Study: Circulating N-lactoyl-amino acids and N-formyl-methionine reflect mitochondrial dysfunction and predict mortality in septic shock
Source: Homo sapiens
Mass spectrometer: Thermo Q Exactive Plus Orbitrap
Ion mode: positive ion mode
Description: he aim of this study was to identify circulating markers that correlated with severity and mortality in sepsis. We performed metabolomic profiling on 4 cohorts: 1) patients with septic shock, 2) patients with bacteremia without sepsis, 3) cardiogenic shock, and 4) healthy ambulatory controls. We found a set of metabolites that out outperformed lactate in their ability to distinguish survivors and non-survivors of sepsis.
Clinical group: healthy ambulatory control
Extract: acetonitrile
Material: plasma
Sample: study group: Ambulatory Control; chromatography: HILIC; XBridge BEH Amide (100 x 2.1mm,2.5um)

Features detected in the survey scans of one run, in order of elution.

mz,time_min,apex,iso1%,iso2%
457.161,6.43,2.8e4,-,-
156.087,6.43,2.8e4,-,-
266.124,6.43,2.8e4,-,-
88.022,6.43,2.7e4,-,-
162.112,6.45,8.4e5,9,-
337.153,6.45,1.4e5,-,-
349.110,6.45,1.1e5,-,-
301.038,6.45,1.1e5,-,-
204.123,6.45,9.8e4,-,-
323.020,6.45,6.4e4,-,-
99.067,6.45,5.9e4,-,-
290.884,6.45,5.1e4,-,-
89.042,6.45,4.6e4,-,-
229.129,6.45,4.0e4,-,-
151.070,6.45,3.8e4,-,-
363.013,6.45,3.6e4,-,-
253.090,6.45,3.5e4,-,-
462.878,6.45,3.5e4,-,-
486.865,6.45,3.3e4,-,-
464.882,6.45,3.3e4,-,-
356.856,6.45,3.0e4,-,-
275.072,6.45,3.0e4,-,-
76.076,6.45,2.8e4,-,-
371.187,6.47,1.5e5,-,-
250.892,6.47,1.1e5,-,-
399.127,6.47,9.4e4,-,-
184.920,6.47,6.7e4,-,-
288.004,6.47,6.3e4,-,-
191.066,6.47,5.8e4,-,-
329.030,6.47,4.3e4,-,-
332.894,6.47,3.1e4,-,-
374.195,6.47,2.9e4,-,-
138.055,6.47,2.8e4,-,-
164.920,6.49,7.7e5,-,-
368.002,6.49,6.2e4,-,-
320.083,6.49,5.9e4,-,-
342.017,6.49,5.2e4,-,-
375.098,6.49,4.8e4,-,-
138.066,6.49,4.5e4,-,-
142.123,6.49,2.8e4,-,-
88.076,6.51,5.1e5,-,-
246.924,6.51,3.4e5,-,-
298.101,6.51,3.0e5,9,-
204.913,6.51,2.9e5,-,-
346.020,6.51,2.7e5,-,-
365.203,6.51,1.5e5,-,-
145.097,6.51,1.4e5,-,-
286.916,6.51,1.3e5,-,-
108.056,6.51,1.1e5,-,-
371.223,6.51,1.0e5,-,-
224.095,6.51,3.6e4,-,-
137.071,6.51,2.8e4,-,-
298.052,6.53,8.3e5,9,10
284.870,6.53,6.3e5,-,-
306.852,6.53,3.6e5,-,-
183.965,6.53,3.2e5,-,-
132.077,6.53,3.0e5,8,-
75.055,6.53,2.8e5,-,-
213.087,6.53,2.8e5,-,-
317.056,6.53,2.8e5,-,-
404.819,6.53,2.8e5,-,-
111.055,6.53,2.7e5,-,-
135.096,6.53,2.6e5,-,-
247.092,6.53,2.5e5,-,-
124.087,6.53,2.4e5,-,-
205.082,6.53,2.3e5,-,-
286.103,6.53,2.3e5,-,-
157.061,6.53,2.2e5,-,-
320.034,6.53,2.0e5,-,-
217.082,6.53,1.9e5,-,-
100.112,6.53,1.9e5,-,-
264.884,6.53,1.9e5,-,-
125.071,6.53,1.8e5,-,-
99.055,6.53,1.8e5,-,-
305.145,6.53,1.8e5,-,-
435.016,6.53,1.7e5,34,23
93.065,6.53,1.6e5,-,-
456.998,6.53,1.6e5,26,-
133.061,6.53,1.3e5,-,-
144.934,6.53,1.3e5,-,-
205.118,6.53,1.3e5,-,-
97.040,6.53,1.2e5,-,-
426.801,6.53,1.2e5,-,-
228.098,6.53,1.1e5,-,-
172.072,6.53,1.1e5,-,-
497.095,6.53,9.6e4,-,-
285.119,6.53,9.5e4,-,-
91.054,6.53,9.0e4,-,-
253.079,6.53,9.0e4,-,-
144.102,6.53,9.0e4,-,-
166.916,6.53,8.7e4,-,-
413.035,6.53,8.3e4,-,-
348.070,6.53,7.7e4,-,-
172.172,6.53,7.6e4,-,-
364.171,6.53,7.3e4,-,-
133.028,6.53,7.2e4,-,-
375.187,6.53,6.7e4,-,-
478.980,6.53,6.6e4,-,-
192.050,6.53,6.4e4,-,-
286.866,6.53,6.1e4,-,-
420.793,6.53,5.6e4,-,-
89.035,6.53,5.5e4,-,-
146.027,6.53,5.4e4,-,-
117.066,6.53,5.3e4,-,-
126.066,6.53,5.2e4,-,-
101.035,6.53,5.0e4,-,-
154.061,6.53,4.6e4,-,-
166.086,6.53,4.5e4,-,-
110.060,6.53,4.4e4,-,-
576.947,6.53,4.3e4,-,-
120.056,6.53,4.0e4,-,-
418.050,6.53,3.9e4,-,-
406.814,6.53,3.6e4,-,-
439.984,6.53,3.5e4,-,-
243.134,6.53,3.2e4,-,-
142.061,6.53,3.2e4,-,-
169.080,6.53,3.0e4,-,-
160.060,6.55,7.8e5,-,-
191.103,6.55,7.4e5,8,-
382.837,6.55,6.3e5,-,-
132.066,6.55,4.1e5,-,-
502.786,6.55,2.5e5,-,-
137.983,6.55,2.4e5,-,-
120.066,6.55,1.8e5,-,-
231.098,6.55,1.7e5,-,-
278.862,6.55,1.7e5,-,-
148.060,6.55,1.5e5,-,-
158.912,6.55,1.5e5,-,-
524.768,6.55,1.5e5,-,-
240.906,6.55,1.3e5,-,-
106.050,6.55,1.3e5,-,-
257.932,6.55,1.2e5,-,-
171.076,6.55,1.1e5,-,-
622.735,6.55,1.1e5,-,-
398.811,6.55,1.0e5,-,-
309.129,6.55,9.8e4,-,-
300.844,6.55,9.4e4,-,-
128.071,6.55,8.8e4,-,-
384.832,6.55,8.2e4,-,-
644.717,6.55,7.9e4,-,-
546.750,6.55,7.8e4,-,-
85.040,6.55,7.8e4,-,-
214.032,6.55,7.5e4,-,-
238.092,6.55,7.5e4,-,-
134.118,6.55,6.8e4,-,-
363.223,6.55,5.5e4,-,-
758.569,6.55,4.9e4,-,-
126.055,6.55,4.9e4,-,-
89.071,6.55,4.8e4,-,-
148.073,6.55,3.7e4,-,-
122.071,6.55,3.6e4,-,-
442.775,6.55,3.5e4,-,-
78.046,6.55,3.1e4,-,-
264.892,6.55,2.7e4,-,-
122.081,6.59,5.9e5,-,-
114.066,6.59,3.1e5,-,-
104.071,6.59,2.1e5,-,-
180.894,6.59,2.0e5,-,-
388.855,6.59,9.2e4,-,-
322.825,6.59,7.1e4,-,-
346.844,6.59,6.9e4,-,-
115.050,6.59,6.6e4,-,-
220.887,6.59,5.3e4,-,-
428.847,6.59,3.4e4,-,-
308.847,6.59,3.4e4,-,-
172.097,6.59,3.0e4,-,-
143.118,6.61,4.0e5,8,-
188.176,6.61,2.3e5,-,-
162.076,6.61,2.2e5,-,-
194.118,6.61,1.7e5,-,-
180.087,6.61,1.1e5,-,-
132.102,6.61,1.0e5,-,-
286.140,6.61,8.0e4,-,-
144.066,6.61,6.0e4,-,-
287.244,6.61,4.9e4,-,-
130.159,6.61,4.6e4,-,-
101.071,6.63,2.7e5,-,-
74.096,6.63,2.5e5,-,-
407.214,6.63,2.0e5,-,-
313.143,6.63,1.8e5,-,-
149.023,6.63,1.7e5,-,-
130.086,6.63,9.1e4,-,-
146.081,6.63,5.6e4,-,-
332.057,6.65,7.9e5,-,-
145.097,6.65,3.2e5,-,-
127.050,6.65,3.0e5,-,-
78.768,6.65,2.9e5,-,-
205.082,6.65,2.0e5,-,-
158.092,6.65,1.9e5,-,-
217.082,6.65,1.9e5,-,-
203.102,6.65,1.6e5,-,-
99.092,6.65,1.5e5,-,-
190.084,6.65,1.2e5,-,-
175.071,6.65,1.1e5,-,-
88.039,6.67,7.8e5,-,-
75.947,6.67,4.4e5,-,-
134.045,6.67,2.4e5,-,-
101.047,6.67,2.1e5,-,-
236.089,6.67,1.8e5,-,-
124.037,6.67,1.6e5,-,-
